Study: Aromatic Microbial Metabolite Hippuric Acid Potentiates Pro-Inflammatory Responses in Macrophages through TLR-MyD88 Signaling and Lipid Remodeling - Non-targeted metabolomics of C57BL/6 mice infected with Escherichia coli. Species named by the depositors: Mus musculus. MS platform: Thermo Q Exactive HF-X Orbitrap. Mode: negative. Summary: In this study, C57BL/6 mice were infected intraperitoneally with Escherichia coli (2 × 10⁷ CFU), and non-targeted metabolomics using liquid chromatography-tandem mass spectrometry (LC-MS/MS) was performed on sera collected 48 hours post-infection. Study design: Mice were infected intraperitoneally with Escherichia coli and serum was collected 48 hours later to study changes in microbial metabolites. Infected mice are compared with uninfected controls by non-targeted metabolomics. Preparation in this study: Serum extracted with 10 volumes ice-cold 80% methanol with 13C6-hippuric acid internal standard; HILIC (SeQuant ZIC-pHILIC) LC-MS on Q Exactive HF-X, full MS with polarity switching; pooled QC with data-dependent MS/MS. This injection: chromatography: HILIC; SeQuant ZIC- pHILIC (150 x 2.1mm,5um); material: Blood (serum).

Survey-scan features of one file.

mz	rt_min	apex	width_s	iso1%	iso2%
78.959	10.61	6.1e6	7	-	-
138.020	10.61	5.6e6	12	-	-
254.913	10.63	6.7e6	36	-	-
174.957	10.69	7.4e6	9	-	-
91.022	10.69	5.6e6	11	-	-
78.959	10.73	6.3e6	25	-	-
194.906	10.74	6.9e6	11	-	-
94.981	10.76	9.4e6	10	-	-
174.957	10.78	8.9e6	5	-	-
194.906	10.80	8.2e6	7	-	-
196.895	10.80	6.9e6	19	-	-
94.981	10.82	9.7e6	3	-	-
91.022	10.82	5.7e6	8	-	-
174.957	10.86	1.2e7	5	-	-
96.970	10.88	1.5e7	15	-	-
94.981	10.88	9.5e6	3	-	-
94.981	10.91	9.4e6	17	-	-
194.906	10.91	7.1e6	6	-	-
143.108	11.03	5.6e6	24	-	-
101.061	11.03	5.6e6	12	-	-
138.020	11.05	6.1e6	16	-	-
174.957	11.08	2.2e8	7	1	-
156.946	11.08	5.4e7	7	1	-
350.921	11.10	5.3e7	208	-	-
526.885	11.10	1.1e7	104	4	4
86.975	11.12	8.7e6	21	2	-
143.108	11.16	5.7e6	6	-	-
174.957	11.18	2.2e8	10	-	-
156.946	11.18	5.6e7	20	-	-
96.960	11.18	7.6e6	7	-	-
191.020	11.18	6.9e6	7	5	1
96.960	11.23	9.2e6	9	-	-
272.924	11.25	2.3e7	15	-	-
143.108	11.27	6.0e6	4	-	-
94.981	11.31	8.1e6	12	-	-
93.035	11.31	5.7e6	30	-	-
101.061	11.35	5.7e6	40	-	-
143.108	11.38	5.6e6	16	-	-
157.123	11.42	5.7e6	18	-	-
93.034	11.42	5.7e6	7	-	-
